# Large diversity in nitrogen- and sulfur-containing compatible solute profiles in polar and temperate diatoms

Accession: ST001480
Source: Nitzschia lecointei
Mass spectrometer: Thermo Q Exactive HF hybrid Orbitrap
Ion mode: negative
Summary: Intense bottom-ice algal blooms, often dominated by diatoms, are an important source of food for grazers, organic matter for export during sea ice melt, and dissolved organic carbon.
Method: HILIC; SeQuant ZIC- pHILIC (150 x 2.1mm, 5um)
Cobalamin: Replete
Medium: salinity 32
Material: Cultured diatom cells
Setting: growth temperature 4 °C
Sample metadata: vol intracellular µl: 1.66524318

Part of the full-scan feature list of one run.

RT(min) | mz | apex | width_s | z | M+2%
8.41 | 227.460 | 1.1e5 | 18 | - | -
8.41 | 155.105 | 8.9e4 | 8 | - | -
8.41 | 137.891 | 7.6e4 | 23 | - | -
8.42 | 60.967 | 5.0e5 | 6 | - | -
8.42 | 154.899 | 1.9e5 | 7 | - | -
8.42 | 84.008 | 8.3e4 | 13 | - | -
8.42 | 137.940 | 5.9e4 | 8 | - | -
8.44 | 60.869 | 2.3e5 | 13 | - | -
8.45 | 60.983 | 5.2e5 | 31 | - | -
8.45 | 227.457 | 1.1e5 | 28 | - | -
8.45 | 368.958 | 7.4e4 | 30 | - | -
8.45 | 101.023 | 5.5e4 | 7 | - | -
8.47 | 112.998 | 1.8e5 | 13 | - | -
8.47 | 95.983 | 8.3e4 | 37 | - | -
8.47 | 311.169 | 7.3e4 | 9 | - | -
8.49 | 155.500 | 1.5e5 | 57 | - | -
8.49 | 154.505 | 1.5e5 | 16 | - | -
8.49 | 155.144 | 5.3e4 | 17 | - | -
8.50 | 92.024 | 3.7e5 | 6 | - | -
8.50 | 65.013 | 3.4e5 | 10 | - | -
8.50 | 110.035 | 2.8e5 | 9 | - | -
8.50 | 122.035 | 1.9e5 | 13 | - | -
8.50 | 95.024 | 1.6e5 | 7 | - | -
8.50 | 175.062 | 1.3e5 | 11 | - | -
8.50 | 81.045 | 1.3e5 | 10 | - | -
8.50 | 124.051 | 1.2e5 | 9 | - | -
8.50 | 193.978 | 8.6e4 | 9 | - | -
8.50 | 177.078 | 8.4e4 | 6 | - | -
8.50 | 111.019 | 5.8e4 | 8 | - | -
8.52 | 150.067 | 1.3e5 | 16 | - | -
8.52 | 173.083 | 9.3e4 | 8 | - | -
8.53 | 154.821 | 7.3e4 | 16 | - | -
8.55 | 145.051 | 4.6e5 | 6 | - | -
8.55 | 120.056 | 3.7e5 | 6 | - | -
8.55 | 130.040 | 3.6e5 | 9 | - | -
8.55 | 157.051 | 3.0e5 | 4 | - | -
8.55 | 186.078 | 2.2e5 | 19 | - | -
8.55 | 147.067 | 1.8e5 | 21 | - | -
8.55 | 107.024 | 1.7e5 | 45 | - | -
8.55 | 105.045 | 1.7e5 | 6 | - | -
8.55 | 82.029 | 1.6e5 | 16 | - | -
8.55 | 90.009 | 1.3e5 | 7 | - | -
8.55 | 93.008 | 1.3e5 | 11 | - | -
8.55 | 96.008 | 1.0e5 | 15 | - | -
8.55 | 138.066 | 5.8e4 | 6 | - | -
8.56 | 213.073 | 9.3e4 | 33 | - | -
8.58 | 169.017 | 8.2e4 | 10 | - | -
8.58 | 92.049 | 6.1e4 | 36 | - | -
8.59 | 143.107 | 7.8e4 | 27 | - | -
8.61 | 154.965 | 2.2e5 | 58 | - | -
8.61 | 152.986 | 1.6e5 | 32 | - | -
8.61 | 121.040 | 7.3e4 | 8 | - | -
8.61 | 199.170 | 5.7e4 | 11 | - | -
8.63 | 212.948 | 3.4e5 | 48 | - | -
8.63 | 128.891 | 3.0e5 | 29 | - | -
8.64 | 96.984 | 8.3e4 | 49 | - | -
8.64 | 310.028 | 7.4e4 | 20 | - | -
8.64 | 93.972 | 5.5e4 | 12 | - | -
8.66 | 185.021 | 1.0e5 | 7 | - | -
8.66 | 250.922 | 6.7e4 | 27 | - | -
8.67 | 150.041 | 1.3e5 | 12 | - | -
8.69 | 96.921 | 1.5e5 | 56 | - | -
8.70 | 151.025 | 6.7e4 | 11 | - | -
8.70 | 154.859 | 5.6e4 | 7 | - | -
8.72 | 61.000 | 2.8e5 | 11 | - | -
8.72 | 81.952 | 1.3e5 | 11 | - | -
8.72 | 198.078 | 1.3e5 | 10 | - | -
8.72 | 90.009 | 1.2e5 | 14 | - | -
8.72 | 138.066 | 9.2e4 | 5 | - | -
8.72 | 172.062 | 9.2e4 | 15 | - | -
8.73 | 187.062 | 7.1e4 | 8 | - | -
8.75 | 138.986 | 5.4e4 | 8 | - | -
8.77 | 162.067 | 1.0e5 | 9 | - | -
8.77 | 248.925 | 9.8e4 | 27 | - | -
8.77 | 89.013 | 9.6e4 | 25 | - | -
8.77 | 121.040 | 6.4e4 | 23 | - | -
8.78 | 60.979 | 7.2e4 | 23 | - | -
8.80 | 248.054 | 2.1e5 | 46 | - | -
8.80 | 110.925 | 1.3e5 | 33 | - | -
8.81 | 144.056 | 1.1e5 | 12 | - | -
8.81 | 123.055 | 1.0e5 | 25 | - | -
8.81 | 227.459 | 7.4e4 | 18 | - | -
8.81 | 146.072 | 6.1e4 | 12 | - | -
8.81 | 125.899 | 4.3e4 | 25 | - | -
8.83 | 107.035 | 7.1e5 | 18 | - | -
8.83 | 92.024 | 3.6e5 | 4 | - | -
8.83 | 130.040 | 3.1e5 | 13 | - | -
8.83 | 65.013 | 3.1e5 | 4 | - | -
8.83 | 131.035 | 2.6e5 | 11 | - | -
8.83 | 256.094 | 2.4e5 | 18 | - | -
8.83 | 93.008 | 2.3e5 | 6 | - | -
8.83 | 66.009 | 2.1e5 | 13 | - | -
8.83 | 122.035 | 1.9e5 | 5 | - | -
8.83 | 136.051 | 1.9e5 | 6 | - | -
8.83 | 159.067 | 1.7e5 | 6 | - | -
8.83 | 82.029 | 1.5e5 | 6 | - | -
8.83 | 95.024 | 1.2e5 | 10 | - | -
8.83 | 96.008 | 9.2e4 | 15 | - | -
8.86 | 152.995 | 2.8e5 | 18 | - | -
8.87 | 60.967 | 3.3e5 | 7 | - | -
8.87 | 155.101 | 7.3e4 | 10 | - | -
8.87 | 111.055 | 4.1e4 | 12 | - | -
8.89 | 146.866 | 1.2e5 | 39 | - | -
8.89 | 116.071 | 1.1e5 | 27 | - | -
8.90 | 125.035 | 9.7e4 | 22 | - | -
8.90 | 80.024 | 7.3e4 | 21 | - | -
8.92 | 84.027 | 4.3e4 | 14 | - | -
8.94 | 60.983 | 2.8e5 | 15 | - | -
8.94 | 144.869 | 1.3e5 | 28 | - | -
8.94 | 101.060 | 6.5e4 | 12 | - | -
8.94 | 210.059 | 5.6e4 | 10 | - | -
8.94 | 148.863 | 4.0e4 | 19 | - | -
8.95 | 162.067 | 7.5e4 | 7 | - | -
8.97 | 164.035 | 4.7e4 | 11 | - | -
8.98 | 145.051 | 4.3e5 | 16 | - | -
8.98 | 120.056 | 3.0e5 | 4 | - | -
8.98 | 107.043 | 2.7e5 | 9 | - | -
8.98 | 171.067 | 2.5e5 | 10 | - | -
8.98 | 133.051 | 2.2e5 | 8 | - | -
8.98 | 175.062 | 1.4e5 | 24 | - | -
8.98 | 111.019 | 9.0e4 | 24 | - | -
8.98 | 173.082 | 9.0e4 | 23 | - | -
8.98 | 116.024 | 8.6e4 | 8 | - | -
8.98 | 189.078 | 8.2e4 | 29 | - | -
8.98 | 177.078 | 8.0e4 | 11 | - | -
8.98 | 173.046 | 6.9e4 | 10 | - | -
8.98 | 187.062 | 6.6e4 | 15 | - | -
8.98 | 225.089 | 6.5e4 | 18 | - | -
8.98 | 160.051 | 6.0e4 | 8 | - | -
8.98 | 346.872 | 4.7e4 | 20 | - | -
8.98 | 142.040 | 4.2e4 | 7 | - | -
8.98 | 146.035 | 3.6e4 | 13 | - | -
9.00 | 87.044 | 5.2e4 | 13 | - | -
9.00 | 87.019 | 4.1e4 | 10 | - | -
9.00 | 123.019 | 3.9e4 | 10 | - | -
9.01 | 182.012 | 1.1e5 | 17 | - | -
9.01 | 61.005 | 7.3e4 | 13 | - | -
9.01 | 356.984 | 7.1e4 | 14 | - | -
9.01 | 330.919 | 3.2e4 | 8 | - | -
9.03 | 323.023 | 3.8e4 | 7 | - | -
9.05 | 110.898 | 5.3e4 | 23 | - | -
9.05 | 138.019 | 4.5e4 | 10 | - | -
9.06 | 89.969 | 1.7e5 | 20 | - | -
9.06 | 303.980 | 4.9e4 | 13 | - | -
9.06 | 108.919 | 3.8e4 | 15 | - | -
9.06 | 256.060 | 3.7e4 | 7 | - | -
9.08 | 105.018 | 2.3e5 | 24 | - | -
9.08 | 108.056 | 4.9e4 | 6 | - | -
9.08 | 171.138 | 4.1e4 | 10 | - | -
9.09 | 127.076 | 4.8e4 | 11 | - | -
9.11 | 187.097 | 2.5e5 | 20 | - | -
9.11 | 124.121 | 5.6e4 | 18 | - | -
9.11 | 125.945 | 5.4e4 | 24 | - | -
9.11 | 93.044 | 4.5e4 | 11 | - | -
9.11 | 166.972 | 4.4e4 | 5 | - | -
9.12 | 155.016 | 2.7e5 | 4 | - | -
9.12 | 195.976 | 2.1e5 | 20 | - | -
9.12 | 142.972 | 2.1e5 | 26 | - | -
9.12 | 131.889 | 1.4e5 | 24 | - | -
9.12 | 193.979 | 1.4e5 | 16 | - | -
9.12 | 197.973 | 1.2e5 | 16 | - | -
9.12 | 166.899 | 4.4e4 | 5 | - | -
9.14 | 140.975 | 2.1e5 | 26 | - | -
9.14 | 144.969 | 8.7e4 | 19 | - | -
9.14 | 106.922 | 4.3e4 | 16 | - | -
9.14 | 137.940 | 3.5e4 | 12 | - | -
9.15 | 184.007 | 3.9e5 | 103 | - | -
9.15 | 74.939 | 2.5e5 | 31 | - | -
9.15 | 87.971 | 2.3e5 | 21 | - | -
9.15 | 146.072 | 8.2e4 | 22 | - | -
9.15 | 123.948 | 7.7e4 | 20 | - | -
9.15 | 88.039 | 5.4e4 | 10 | - | -
9.15 | 82.960 | 4.2e4 | 9 | - | -
9.15 | 98.973 | 3.7e4 | 19 | - | -
9.17 | 189.994 | 1.1e5 | 12 | - | -
9.17 | 130.956 | 6.3e4 | 11 | - | -
9.18 | 112.985 | 9.6e4 | 24 | - | -
9.18 | 172.007 | 4.7e4 | 14 | - | -
9.20 | 132.885 | 4.6e5 | 25 | - | -
9.20 | 112.922 | 1.1e5 | 41 | - | -
9.20 | 162.842 | 5.8e4 | 22 | - | -
9.21 | 60.983 | 3.6e5 | 6 | - | -
9.21 | 61.001 | 2.9e5 | 4 | - | -
9.21 | 168.009 | 2.4e5 | 20 | - | -
9.21 | 129.892 | 1.5e5 | 23 | - | -
9.21 | 226.969 | 8.5e4 | 21 | - | -
9.21 | 149.986 | 4.5e4 | 7 | - | -
9.23 | 157.051 | 2.7e5 | 4 | - | -
9.23 | 93.008 | 1.1e5 | 7 | - | -
9.23 | 257.939 | 1.0e5 | 23 | - | -
9.23 | 126.903 | 5.2e4 | 36 | - | -
9.23 | 260.937 | 4.7e4 | 9 | - | -
9.24 | 110.925 | 1.5e5 | 17 | - | -
9.26 | 155.017 | 6.3e5 | 9 | - | -
9.26 | 168.012 | 3.3e5 | 18 | - | -
9.26 | 288.909 | 1.1e5 | 8 | - | -
9.26 | 198.954 | 8.5e4 | 10 | - | -
9.26 | 133.886 | 7.7e4 | 14 | - | -
9.26 | 216.043 | 7.7e4 | 9 | - | -
9.26 | 233.924 | 7.1e4 | 5 | - | -
9.26 | 81.952 | 6.7e4 | 11 | - | -
9.27 | 60.983 | 5.4e5 | 10 | - | -
9.27 | 224.972 | 2.5e5 | 14 | - | -
9.27 | 232.925 | 2.2e5 | 8 | - | -
9.27 | 155.910 | 1.4e5 | 10 | - | -
9.27 | 389.556 | 7.1e4 | 18 | - | -
9.29 | 335.034 | 6.2e5 | 10 | - | -
9.29 | 210.931 | 3.3e5 | 6 | - | -
9.29 | 286.912 | 2.7e5 | 8 | - | -
9.29 | 188.092 | 1.4e5 | 8 | - | -
9.29 | 490.060 | 1.4e5 | 12 | - | -
9.29 | 224.959 | 1.3e5 | 10 | - | -
9.29 | 172.957 | 1.1e5 | 12 | - | -
9.29 | 249.938 | 8.7e4 | 9 | - | -
9.29 | 209.934 | 7.8e4 | 4 | - | -
9.29 | 153.525 | 7.6e4 | 13 | - | -
9.29 | 138.019 | 7.0e4 | 6 | - | -
9.30 | 211.976 | 3.7e5 | 17 | - | -
9.30 | 213.973 | 1.5e5 | 15 | - | -
9.30 | 211.001 | 1.2e5 | 13 | - | -
9.30 | 157.908 | 1.2e5 | 9 | - | -
9.30 | 312.909 | 1.1e5 | 6 | - | -
9.30 | 242.104 | 1.0e5 | 7 | - | -
9.30 | 137.033 | 9.8e4 | 6 | - | -
9.30 | 386.103 | 9.7e4 | 7 | - | -
9.30 | 443.806 | 8.9e4 | 15 | - | -
9.32 | 61.000 | 5.9e5 | 11 | - | -
9.32 | 149.045 | 1.5e5 | 20 | - | -
9.32 | 195.008 | 9.9e4 | 9 | - | -
9.32 | 443.822 | 9.8e4 | 16 | - | -
9.32 | 258.921 | 9.7e4 | 9 | - | -
9.32 | 169.097 | 7.3e4 | 13 | - | -
9.33 | 92.024 | 6.4e5 | 4 | - | -
9.33 | 60.869 | 3.9e5 | 8 | - | -
9.33 | 133.051 | 3.7e5 | 5 | - | -
9.33 | 61.115 | 3.7e5 | 8 | - | -
9.33 | 163.062 | 3.4e5 | 7 | - | -
9.33 | 136.051 | 3.2e5 | 4 | - | -
9.33 | 65.997 | 2.8e5 | 11 | - | -
9.33 | 110.035 | 2.6e5 | 5 | - | -
9.33 | 239.004 | 2.5e5 | 5 | - | -
9.33 | 179.034 | 2.1e5 | 14 | - | -
9.33 | 66.009 | 2.1e5 | 6 | - | -
9.33 | 191.056 | 1.6e5 | 16 | - | -
9.33 | 125.035 | 1.4e5 | 9 | - | -
9.33 | 101.023 | 1.4e5 | 27 | - | -
9.33 | 171.040 | 1.4e5 | 6 | - | -
9.33 | 84.008 | 1.4e5 | 34 | - | -
9.33 | 477.065 | 1.1e5 | 5 | - | -
9.33 | 172.830 | 1.1e5 | 8 | - | -
9.33 | 84.019 | 8.2e4 | 5 | - | -
9.33 | 88.987 | 7.8e4 | 7 | - | -
9.33 | 154.511 | 7.7e4 | 15 | - | -
9.33 | 211.964 | 7.4e4 | 15 | - | -
9.33 | 172.028 | 5.8e4 | 7 | - | -
9.35 | 163.024 | 6.2e5 | 11 | - | -
9.35 | 60.967 | 5.7e5 | 7 | - | -
9.35 | 99.008 | 1.9e5 | 14 | - | -
9.35 | 89.023 | 1.6e5 | 24 | - | -
9.35 | 114.019 | 1.6e5 | 34 | - | -
9.35 | 88.003 | 1.1e5 | 30 | - | -
9.35 | 92.959 | 8.1e4 | 8 | - | -
9.36 | 136.891 | 7.0e5 | 13 | - | -
9.36 | 85.028 | 5.4e5 | 13 | - | -
9.36 | 171.831 | 2.8e5 | 4 | - | -
9.36 | 103.003 | 2.6e5 | 8 | - | -
9.36 | 179.056 | 1.6e5 | 20 | - | -
9.36 | 181.069 | 1.3e5 | 14 | - | -
9.36 | 168.835 | 1.3e5 | 8 | - | -
9.36 | 225.017 | 1.1e5 | 6 | - | -
9.36 | 67.018 | 7.7e4 | 14 | - | -
9.38 | 132.867 | 6.6e5 | 19 | - | -
9.38 | 169.833 | 4.2e5 | 7 | - | -
9.38 | 87.008 | 2.2e5 | 38 | - | -
9.38 | 147.029 | 2.1e5 | 15 | - | -
9.38 | 346.046 | 1.6e5 | 4 | - | -
9.38 | 170.833 | 1.6e5 | 9 | - | -
9.39 | 167.836 | 4.6e5 | 8 | - | -
9.39 | 135.894 | 2.3e5 | 11 | - | -
9.39 | 203.092 | 1.7e5 | 14 | - | -
9.39 | 645.085 | 1.3e5 | 9 | - | -
9.39 | 132.899 | 1.1e5 | 13 | - | -
9.41 | 271.068 | 2.4e5 | 8 | - | -
9.41 | 331.026 | 1.8e5 | 10 | - | -
9.41 | 72.992 | 1.3e5 | 16 | - | -
9.41 | 137.891 | 9.9e4 | 8 | - | -
9.42 | 344.021 | 3.0e5 | 13 | - | -
9.42 | 279.053 | 2.7e5 | 9 | - | -
9.42 | 91.021 | 1.2e5 | 32 | - | -
9.44 | 114.935 | 2.5e5 | 53 | - | -
9.44 | 61.027 | 2.4e5 | 7 | - | -
9.44 | 214.079 | 1.9e5 | 11 | - | -
9.44 | 313.024 | 1.7e5 | 4 | - | -
9.45 | 65.013 | 6.2e5 | 5 | - | -
9.45 | 136.051 | 3.9e5 | 7 | - | -
9.45 | 122.035 | 3.3e5 | 5 | - | -
9.45 | 227.455 | 1.8e5 | 27 | - | -
9.45 | 115.075 | 1.6e5 | 57 | - | -
9.45 | 102.055 | 1.2e5 | 29 | - | -
9.45 | 187.062 | 1.1e5 | 5 | - | -
9.47 | 357.016 | 3.4e5 | 9 | - | -
9.47 | 157.123 | 2.2e5 | 30 | - | -
9.47 | 112.985 | 1.1e5 | 7 | - | -
9.47 | 87.019 | 7.3e4 | 16 | - | -
9.48 | 117.018 | 1.7e5 | 38 | - | -
9.50 | 188.995 | 3.9e5 | 13 | - | -
9.50 | 61.027 | 2.5e5 | 19 | - | -
9.50 | 325.033 | 1.5e5 | 10 | - | -
9.50 | 121.099 | 1.4e5 | 11 | - | -
9.50 | 251.991 | 9.6e4 | 7 | - | -
9.53 | 120.056 | 5.7e5 | 10 | - | -
9.53 | 61.002 | 5.3e5 | 5 | - | -
9.53 | 121.051 | 4.4e5 | 12 | - | -
9.53 | 131.035 | 4.2e5 | 9 | - | -
9.53 | 118.040 | 4.2e5 | 5 | - | -
9.53 | 130.040 | 3.5e5 | 4 | - | -
9.53 | 157.051 | 3.4e5 | 7 | - | -
9.53 | 147.067 | 2.3e5 | 30 | - | -
9.53 | 162.067 | 2.0e5 | 24 | - | -
9.53 | 198.078 | 1.9e5 | 16 | - | -
9.55 | 114.935 | 2.0e5 | 4 | - | -
9.55 | 60.973 | 1.4e5 | 17 | - | -
9.55 | 206.163 | 1.2e5 | 9 | - | -
9.55 | 157.012 | 1.1e5 | 9 | - | -
9.56 | 60.869 | 5.2e5 | 17 | - | -
9.58 | 105.045 | 3.9e5 | 20 | - | -
9.58 | 220.007 | 1.8e5 | 7 | - | -
9.58 | 227.458 | 1.6e5 | 9 | - | -
9.59 | 95.975 | 5.1e5 | 16 | - | -
9.59 | 96.056 | 1.2e5 | 12 | - | -
9.59 | 172.062 | 1.1e5 | 8 | - | -
9.61 | 136.051 | 4.7e5 | 6 | - | -
9.61 | 171.067 | 3.2e5 | 15 | - | -
9.61 | 157.036 | 2.9e5 | 6 | - | -
9.61 | 61.036 | 2.3e5 | 17 | - | -
9.61 | 110.035 | 2.3e5 | 29 | - | -
9.61 | 97.003 | 1.2e5 | 11 | - | -
9.61 | 283.637 | 9.6e4 | 18 | - | -
9.62 | 148.051 | 4.3e5 | 16 | - | -
9.62 | 150.066 | 3.7e5 | 21 | - | -
9.62 | 134.035 | 3.5e5 | 15 | - | -
9.62 | 65.997 | 2.9e5 | 17 | - | -
9.62 | 138.066 | 2.2e5 | 9 | - | -
9.62 | 99.019 | 2.2e5 | 23 | - | -
9.62 | 189.077 | 1.8e5 | 21 | - | -
9.62 | 74.024 | 1.7e5 | 24 | - | -
9.62 | 149.046 | 1.7e5 | 7 | - | -
9.62 | 146.072 | 1.6e5 | 12 | - | -
9.62 | 96.008 | 1.5e5 | 22 | - | -
9.62 | 125.035 | 1.3e5 | 8 | - | -
9.62 | 72.992 | 1.2e5 | 17 | - | -
9.62 | 108.056 | 1.2e5 | 7 | - | -
9.62 | 60.977 | 1.2e5 | 19 | - | -
9.62 | 184.062 | 1.1e5 | 9 | - | -
9.64 | 87.044 | 1.3e5 | 26 | - | -
9.65 | 61.017 | 5.8e5 | 9 | - | -
9.65 | 214.081 | 2.4e5 | 16 | - | -
9.65 | 60.974 | 1.5e5 | 4 | - | -
9.65 | 73.028 | 1.3e5 | 27 | - | -
9.65 | 100.039 | 1.0e5 | 16 | - | -
9.67 | 173.081 | 2.9e5 | 12 | - | -
9.67 | 208.934 | 1.5e5 | 6 | - | -
9.67 | 125.899 | 8.4e4 | 12 | - | -
9.68 | 207.051 | 1.7e5 | 14 | - | -
9.68 | 97.040 | 1.2e5 | 14 | - | -
9.70 | 116.927 | 4.9e5 | 33 | - | -
9.72 | 68.013 | 4.1e5 | 17 | - | -
9.72 | 82.029 | 3.6e5 | 7 | - | -
9.72 | 187.108 | 2.0e5 | 10 | - | -
9.72 | 194.905 | 1.8e5 | 26 | - | -
9.72 | 154.947 | 1.6e5 | 11 | - | -
9.72 | 146.024 | 1.1e5 | 21 | - | -
9.75 | 60.869 | 5.6e5 | 12 | - | -
9.76 | 161.045 | 1.1e5 | 21 | - | -
9.79 | 179.056 | 1.5e5 | 18 | - | -
9.81 | 154.017 | 7.2e5 | 4 | - | -
9.81 | 65.013 | 5.5e5 | 6 | - | -
9.81 | 82.040 | 4.4e5 | 7 | - | -
9.81 | 80.916 | 3.5e5 | 4 | - | -
9.81 | 78.918 | 3.3e5 | 5 | - | -
9.81 | 111.055 | 3.0e5 | 16 | - | -
9.81 | 98.966 | 3.0e5 | 5 | - | -
9.81 | 133.051 | 2.3e5 | 12 | - | -
9.82 | 152.995 | 2.6e5 | 13 | - | -
9.82 | 171.006 | 1.4e5 | 8 | - | -
9.84 | 344.969 | 4.0e5 | 8 | - | -
9.84 | 513.076 | 2.9e5 | 13 | - | -
9.84 | 87.044 | 9.2e4 | 6 | - | -
9.85 | 157.012 | 1.3e5 | 15 | - | -
9.87 | 78.958 | 1.9e5 | 10 | - | -
9.87 | 88.003 | 1.4e5 | 25 | - | -
9.88 | 61.036 | 1.9e5 | 15 | - | -
9.88 | 419.008 | 1.3e5 | 9 | - | -
9.88 | 74.024 | 1.3e5 | 4 | - | -
9.90 | 267.025 | 6.1e5 | 15 | - | -
9.91 | 267.013 | 2.2e5 | 15 | - | -
9.91 | 288.995 | 1.5e5 | 7 | - | -
9.93 | 256.237 | 8.4e4 | 11 | - | -
9.95 | 93.033 | 2.6e5 | 74 | - | -
9.95 | 227.458 | 1.5e5 | 10 | - | -
